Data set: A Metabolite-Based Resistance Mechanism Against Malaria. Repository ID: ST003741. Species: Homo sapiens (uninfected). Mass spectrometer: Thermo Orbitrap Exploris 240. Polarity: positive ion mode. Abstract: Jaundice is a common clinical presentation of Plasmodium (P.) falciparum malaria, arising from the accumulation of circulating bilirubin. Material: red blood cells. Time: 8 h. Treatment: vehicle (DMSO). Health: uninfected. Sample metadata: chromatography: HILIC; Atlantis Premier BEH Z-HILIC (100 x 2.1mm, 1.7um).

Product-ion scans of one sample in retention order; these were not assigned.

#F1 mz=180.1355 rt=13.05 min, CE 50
73.075	100
61.059	56
74.079	44
120.085	35
70.091	32

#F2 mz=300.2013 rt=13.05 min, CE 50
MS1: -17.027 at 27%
164.700	100
84.002	94
196.960	83
57.235	82
111.427	81
76.190	78
50.725	78
51.665	76
126.531	72

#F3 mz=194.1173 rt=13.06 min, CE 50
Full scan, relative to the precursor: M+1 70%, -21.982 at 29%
135.044	100
194.118	45
58.065	29
107.049	22

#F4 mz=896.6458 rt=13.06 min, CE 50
851.377	100
694.870	82

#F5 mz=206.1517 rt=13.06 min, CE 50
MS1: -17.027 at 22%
206.152	100
58.065	60
70.065	49
110.054	38

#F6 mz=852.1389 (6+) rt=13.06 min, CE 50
1759.732	100
668.792	99
2677.617	97
3149.448	91
4182.892	89
629.696	89
473.125	89
1373.666	86
708.845	85
808.290	85

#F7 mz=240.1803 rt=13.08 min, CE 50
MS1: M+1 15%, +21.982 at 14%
169.984	100
158.175	99
134.890	86
170.795	83

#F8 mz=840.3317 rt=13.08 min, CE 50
110.071	100
176.931	55
129.102	47
173.824	47
509.031	45
187.828	44
231.067	41
434.480	40

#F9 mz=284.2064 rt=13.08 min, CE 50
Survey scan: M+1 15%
72.681	100
177.544	95
188.310	88
79.223	79

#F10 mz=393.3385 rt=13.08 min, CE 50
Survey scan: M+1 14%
322.254	100
251.166	32
147.960	24
148.857	24
167.813	22
373.023	21
102.094	21

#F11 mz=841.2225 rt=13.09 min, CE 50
832.224	100
767.450	93

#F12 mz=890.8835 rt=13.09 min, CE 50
654.356	100
767.442	77
830.480	65
693.883	56
508.298	52

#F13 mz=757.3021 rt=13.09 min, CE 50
435.637	100
654.362	96

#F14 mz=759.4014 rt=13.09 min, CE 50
110.071	100
181.091	38
87.919	35
405.218	34
88.028	34
148.993	34

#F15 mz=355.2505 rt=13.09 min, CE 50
57.213	100
131.870	96
210.812	89
70.845	88
68.327	86
65.277	83

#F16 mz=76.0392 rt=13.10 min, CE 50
58.803	100
62.240	100
46.807	95

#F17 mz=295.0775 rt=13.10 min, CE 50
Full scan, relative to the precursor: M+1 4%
179.091	100
67.959	77
94.889	74
81.972	68

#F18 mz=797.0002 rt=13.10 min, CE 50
685.011	100
465.132	86

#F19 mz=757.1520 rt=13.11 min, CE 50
3019.025	100
757.409	85
815.402	81
2755.511	76

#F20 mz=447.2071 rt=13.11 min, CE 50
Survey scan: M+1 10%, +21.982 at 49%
161.146	100
430.496	97
64.026	88
93.961	85

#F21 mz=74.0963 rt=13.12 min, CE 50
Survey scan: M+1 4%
74.096	100
46.065	11

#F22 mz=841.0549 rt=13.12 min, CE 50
836.752	100
756.661	94
589.362	87

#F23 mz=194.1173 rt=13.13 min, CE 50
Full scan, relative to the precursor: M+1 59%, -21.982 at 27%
135.044	100
194.118	48
58.065	28
107.050	17
167.015	6

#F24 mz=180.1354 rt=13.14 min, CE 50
73.075	100
61.059	53
65.977	31

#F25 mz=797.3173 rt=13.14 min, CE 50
767.443	100

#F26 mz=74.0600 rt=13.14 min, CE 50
46.065	100
74.060	5

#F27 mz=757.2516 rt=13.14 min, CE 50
3571.101	100
5298.041	100

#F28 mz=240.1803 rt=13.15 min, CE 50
105.654	100
171.486	87
192.508	82
56.475	80

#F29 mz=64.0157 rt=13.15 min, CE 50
42.266	100
50.758	88
45.344	87

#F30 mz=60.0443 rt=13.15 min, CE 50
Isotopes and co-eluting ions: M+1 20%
60.044	100
43.018	37
42.034	2

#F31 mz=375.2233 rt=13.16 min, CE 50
375.226	100
100.076	79
258.914	59
281.911	54
132.110	50

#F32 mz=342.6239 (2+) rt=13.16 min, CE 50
228.429	100
114.983	83
121.565	77
117.401	76
85.981	75

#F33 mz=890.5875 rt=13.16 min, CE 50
654.358	100
887.543	97
767.449	81
553.312	78
456.381	54

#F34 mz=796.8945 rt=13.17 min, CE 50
749.426	100
405.167	87

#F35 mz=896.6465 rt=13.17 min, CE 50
884.090	100

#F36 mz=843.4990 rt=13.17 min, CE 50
110.071	100
129.102	37
120.081	25
159.093	12

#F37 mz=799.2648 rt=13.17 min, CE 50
110.072	100
84.081	55
86.096	37
120.081	35
129.103	29
303.239	25

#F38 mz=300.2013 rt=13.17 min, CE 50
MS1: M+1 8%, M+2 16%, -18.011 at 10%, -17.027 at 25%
93.559	100
55.537	75
127.880	73
107.358	67

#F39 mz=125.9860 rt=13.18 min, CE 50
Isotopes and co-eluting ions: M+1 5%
108.045	100
79.162	55
84.960	54

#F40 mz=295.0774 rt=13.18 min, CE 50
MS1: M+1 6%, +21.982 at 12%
194.681	100
66.144	92
130.668	86
59.114	85
168.370	85

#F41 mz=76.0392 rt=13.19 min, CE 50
76.039	100
53.405	75
64.010	65

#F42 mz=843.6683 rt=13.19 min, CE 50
750.687	100
799.948	93
631.119	88
750.098	87
472.753	84
710.890	84
612.991	83
527.403	82
719.677	76
654.373	72

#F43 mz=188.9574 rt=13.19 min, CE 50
106.905	100
126.255	83
71.149	81
54.971	78
50.501	74
66.623	72
52.634	71
64.408	69

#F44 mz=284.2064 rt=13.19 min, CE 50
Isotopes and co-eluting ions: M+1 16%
228.421	100
235.271	94
65.260	92
51.009	87

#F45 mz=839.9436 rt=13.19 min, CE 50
375.042	100
228.695	94
102.755	85
788.509	83

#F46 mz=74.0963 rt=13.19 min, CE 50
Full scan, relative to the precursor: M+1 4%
74.096	100
46.065	10

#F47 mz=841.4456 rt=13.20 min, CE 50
767.455	100
504.823	78
408.309	71
553.310	70

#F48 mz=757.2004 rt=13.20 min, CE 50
750.735	100
450.802	81
658.376	81

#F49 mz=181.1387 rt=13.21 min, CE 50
74.078	100
61.059	46
181.139	34
121.088	14
107.146	12

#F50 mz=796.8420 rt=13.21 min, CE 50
623.831	100

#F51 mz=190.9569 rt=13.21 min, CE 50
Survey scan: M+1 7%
108.904	100
72.884	46
65.004	40
80.078	38

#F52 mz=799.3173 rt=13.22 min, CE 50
110.071	100
84.080	79
86.097	45
129.103	35
685.194	31
137.113	28

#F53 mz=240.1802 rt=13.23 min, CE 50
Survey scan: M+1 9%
152.377	100
112.105	99
53.754	96
63.089	91
52.358	87
114.034	86
54.539	82

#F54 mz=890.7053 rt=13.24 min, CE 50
654.359	100
400.166	73

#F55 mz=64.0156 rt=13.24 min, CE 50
48.429	100
55.707	91

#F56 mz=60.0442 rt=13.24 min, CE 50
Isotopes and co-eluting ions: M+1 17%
60.044	100
43.018	35
42.034	2
40.360	1

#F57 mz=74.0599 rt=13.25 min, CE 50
46.065	100
74.060	6

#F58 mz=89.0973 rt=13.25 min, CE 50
89.097	100
59.059	17
72.081	10
43.026	8

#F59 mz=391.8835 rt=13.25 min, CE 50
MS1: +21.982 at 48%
171.706	100
78.140	95
63.848	91
180.904	91
160.750	90

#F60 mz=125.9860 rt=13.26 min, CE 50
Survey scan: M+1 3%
108.044	100
58.953	35
113.000	31
81.033	29

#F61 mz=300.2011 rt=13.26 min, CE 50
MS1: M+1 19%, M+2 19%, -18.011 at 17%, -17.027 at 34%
93.606	100
86.484	89
190.930	89
63.485	81

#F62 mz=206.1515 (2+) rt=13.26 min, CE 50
206.152	100
398.213	60
169.758	58
94.156	57
122.219	52
61.873	49
293.173	48

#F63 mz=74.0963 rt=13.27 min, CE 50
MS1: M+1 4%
74.096	100
46.065	11

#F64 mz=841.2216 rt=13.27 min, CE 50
767.443	100
470.776	42
455.917	39

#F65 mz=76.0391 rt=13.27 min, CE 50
41.112	100
42.349	97
50.517	95
44.106	89

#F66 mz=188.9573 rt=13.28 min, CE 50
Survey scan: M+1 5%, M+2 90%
106.904	100
43.848	43
67.766	42

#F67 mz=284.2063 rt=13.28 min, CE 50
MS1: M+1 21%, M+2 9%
276.199	100
58.000	81
134.972	78
82.066	77

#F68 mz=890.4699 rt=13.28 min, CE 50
767.448	100
876.277	73
726.400	65

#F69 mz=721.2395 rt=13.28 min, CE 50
110.071	100
84.081	70
86.097	65
94.964	48
85.968	47
125.870	46

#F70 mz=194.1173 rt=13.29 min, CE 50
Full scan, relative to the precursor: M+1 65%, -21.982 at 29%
135.044	100
194.118	65
58.065	33
107.050	25
46.000	6

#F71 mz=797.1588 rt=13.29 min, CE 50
797.167	100
775.884	63
409.857	53

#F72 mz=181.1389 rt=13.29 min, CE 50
50.093	100
44.842	85
51.185	77
125.600	75
42.280	74
64.627	71

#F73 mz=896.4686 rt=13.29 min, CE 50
967.521	100
2861.217	90

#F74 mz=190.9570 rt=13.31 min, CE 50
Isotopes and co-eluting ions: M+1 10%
105.367	100
45.106	81
106.769	81
108.905	81
107.635	76
163.554	75
119.755	75
45.406	75
169.501	72
43.493	71

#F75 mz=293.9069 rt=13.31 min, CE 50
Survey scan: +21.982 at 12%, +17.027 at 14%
270.892	100
80.315	72
252.881	68
57.447	60
100.693	60
137.533	58
90.081	51
127.586	51

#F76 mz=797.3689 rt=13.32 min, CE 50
514.617	100
729.402	93
590.374	93
666.365	86
551.380	85
549.839	85
489.497	76
408.915	75
688.667	69
693.375	67

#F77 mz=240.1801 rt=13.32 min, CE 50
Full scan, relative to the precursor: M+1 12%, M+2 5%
51.117	100
60.411	98
57.286	97
50.207	96
235.561	96
60.056	94
132.806	94
95.030	89
149.536	86
52.171	82

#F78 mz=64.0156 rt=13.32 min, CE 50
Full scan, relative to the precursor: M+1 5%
45.078	100
58.815	85

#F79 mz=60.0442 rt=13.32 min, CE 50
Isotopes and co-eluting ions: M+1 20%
60.044	100
43.018	37
42.034	3
50.024	1
55.928	1

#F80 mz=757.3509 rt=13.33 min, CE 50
2024.978	100
4921.344	99
2733.391	92
2825.947	77
1057.115	66
1985.724	66

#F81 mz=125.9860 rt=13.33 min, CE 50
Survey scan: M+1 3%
108.045	100
50.797	32
86.145	32

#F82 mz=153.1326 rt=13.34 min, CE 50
89.097	100
136.107	22
118.876	3
47.011	3

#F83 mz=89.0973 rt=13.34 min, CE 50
89.098	100
59.059	13
51.392	3
68.499	3

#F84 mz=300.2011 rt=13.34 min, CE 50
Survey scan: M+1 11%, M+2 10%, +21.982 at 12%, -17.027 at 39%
174.418	100
62.396	100
53.901	98
78.310	96
68.125	91

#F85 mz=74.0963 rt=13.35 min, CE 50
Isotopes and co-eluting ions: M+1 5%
74.096	100
46.065	10

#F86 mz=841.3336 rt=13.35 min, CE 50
767.437	100
654.352	73
553.307	66
598.240	50

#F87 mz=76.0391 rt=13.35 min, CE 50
76.039	100
68.349	46
55.218	45

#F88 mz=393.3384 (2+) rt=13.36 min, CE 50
322.252	100
159.625	17
205.321	16
471.038	14
387.173	13
446.481	13

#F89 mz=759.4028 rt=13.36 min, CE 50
110.071	100
86.097	65
84.081	65
129.103	56
120.081	49
358.847	33
626.160	31
519.763	29
407.446	29
259.091	28

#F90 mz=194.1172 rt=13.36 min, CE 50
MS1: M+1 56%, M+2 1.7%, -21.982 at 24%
135.044	100
194.118	67
58.065	33
107.049	17
134.174	7

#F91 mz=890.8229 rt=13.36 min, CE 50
887.934	100

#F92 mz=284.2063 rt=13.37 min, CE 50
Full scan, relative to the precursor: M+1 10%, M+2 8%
82.668	100
68.069	96
136.867	94
69.534	93
131.812	93
52.497	92
75.008	90

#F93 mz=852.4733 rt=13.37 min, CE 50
110.071	100
129.103	27
826.746	27
300.878	21

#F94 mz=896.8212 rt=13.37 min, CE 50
425.715	100
510.341	88
740.916	86
599.483	85
418.455	84
799.347	83
450.103	81
750.727	79
451.682	78
469.924	78

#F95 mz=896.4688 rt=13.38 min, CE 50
612.850	100

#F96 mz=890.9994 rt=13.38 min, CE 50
767.440	100
768.427	82
654.361	82
655.359	80
553.308	70

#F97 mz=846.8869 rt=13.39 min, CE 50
110.071	100
120.081	36
129.102	26
116.006	14

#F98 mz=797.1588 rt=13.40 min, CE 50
794.216	100

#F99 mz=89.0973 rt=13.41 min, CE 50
89.097	100
59.059	11
59.068	2
74.972	2

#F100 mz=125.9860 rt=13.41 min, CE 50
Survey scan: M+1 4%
108.044	100
84.959	56
107.907	42
